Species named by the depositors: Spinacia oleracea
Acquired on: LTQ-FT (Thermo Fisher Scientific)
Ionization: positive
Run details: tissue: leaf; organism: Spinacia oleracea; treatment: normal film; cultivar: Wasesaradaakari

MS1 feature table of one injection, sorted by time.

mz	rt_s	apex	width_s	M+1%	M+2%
614.261	1965	2.0e4	9	-	-
394.884	1965	1.5e4	32	-	-
502.580	1965	1.4e4	9	-	-
460.698	1965	1.3e4	9	-	-
368.559	1965	9.3e3	30	-	-
614.251	1967	1.4e4	9	-	-
394.889	1971	1.2e4	30	-	-
789.758	1974	1.6e4	17	-	-
425.260	1974	1.1e4	23	-	-
921.378	1974	1.1e4	15	-	-
691.042	1976	1.9e4	17	-	-
614.265	1976	1.8e4	17	-	-
460.702	1976	1.2e4	22	-	-
368.562	1976	1.0e4	15	-	-
552.838	1978	1.6e4	30	-	-
552.852	1980	1.1e4	9	-	-
460.708	1980	9.0e3	14	-	-
309.998	1982	1.5e4	23	-	-
381.036	1982	1.2e4	19	-	-
425.272	1982	1.2e4	17	-	-
394.895	1982	1.2e4	17	-	-
1105.665	1982	9.2e3	23	-	-
316.285	1984	3.0e4	8	-	-
691.030	1984	2.0e4	21	-	-
308.001	1984	1.4e4	15	-	-
394.880	1984	1.3e4	12	-	-
502.572	1984	1.3e4	19	-	-
921.363	1984	1.3e4	19	-	-
1382.032	1984	1.3e4	26	-	-
425.255	1984	1.2e4	11	-	-
469.280	1986	2.7e4	10	24	-
1257.620	1986	1.9e4	10	62	-
324.671	1986	1.3e4	6	-	-
687.300	1986	1.2e4	10	-	-
325.238	1986	1.2e4	12	-	-
671.326	1988	1.5e4	12	-	-
675.267	1988	9.0e3	10	-	-
1134.587	1988	8.5e3	10	146	-
667.131	1990	2.5e4	12	32	-
614.249	1992	2.0e4	19	-	-
552.826	1992	1.8e4	17	-	-
1105.627	1992	1.4e4	17	-	-
502.565	1992	1.2e4	19	-	-
394.874	1992	1.2e4	8	-	-
460.686	1992	1.1e4	15	-	-
368.551	1992	8.5e3	17	-	-
614.240	1994	1.2e4	17	-	-
552.819	1994	9.1e3	21	-	-
308.001	1995	1.9e4	9	-	-
309.998	1995	1.4e4	20	-	-
394.892	1999	1.2e4	15	-	-
425.267	1999	1.2e4	11	-	-
460.706	1999	1.1e4	11	-	-
304.640	1999	1.0e4	20	-	-
541.282	2001	2.2e4	30	-	-
614.270	2001	1.8e4	15	-	-
552.845	2001	1.6e4	13	-	-
502.587	2001	1.1e4	13	-	-
691.064	2005	2.0e4	11	-	-
812.419	2005	1.8e4	36	-	-
552.854	2005	1.6e4	15	-	-
394.901	2005	1.2e4	13	-	-
460.713	2005	1.0e4	13	-	-
1105.676	2005	1.0e4	18	-	-
681.146	2010	2.6e4	9	33	-
614.279	2010	2.0e4	43	-	-
308.001	2010	1.7e4	15	-	-
394.897	2010	1.2e4	11	-	-
502.593	2010	9.9e3	11	-	-
697.142	2012	2.5e4	11	44	-
541.281	2012	2.2e4	32	-	-
691.028	2012	1.7e4	11	-	-
614.247	2012	1.6e4	11	-	-
502.565	2012	9.6e3	13	-	-
460.689	2012	8.6e3	9	-	-
552.831	2016	1.1e4	7	-	-
309.998	2018	1.6e4	38	24	-
552.837	2020	1.5e4	11	-	-
502.578	2020	1.2e4	23	-	-
236.184	2021	2.5e4	17	-	-
691.038	2021	2.2e4	19	-	-
614.259	2021	2.0e4	17	-	-
789.755	2021	1.6e4	17	-	-
308.001	2021	1.5e4	13	-	-
425.261	2021	1.1e4	17	-	-
325.238	2021	1.1e4	8	-	-
460.697	2021	1.0e4	23	-	-
631.334	2023	2.2e4	9	-	-
1257.620	2023	2.1e4	10	85	29
691.053	2023	1.9e4	30	-	-
671.326	2023	1.9e4	11	43	-
324.671	2023	1.6e4	10	-	-
789.771	2023	1.6e4	30	-	-
687.300	2023	1.5e4	11	37	-
1134.587	2023	1.2e4	11	139	-
216.452	2023	1.1e4	8	-	-
1297.684	2023	1.1e4	8	-	-
708.382	2023	9.0e3	8	-	-
382.030	2023	9.0e3	53	-	-
502.593	2025	1.2e4	23	-	-
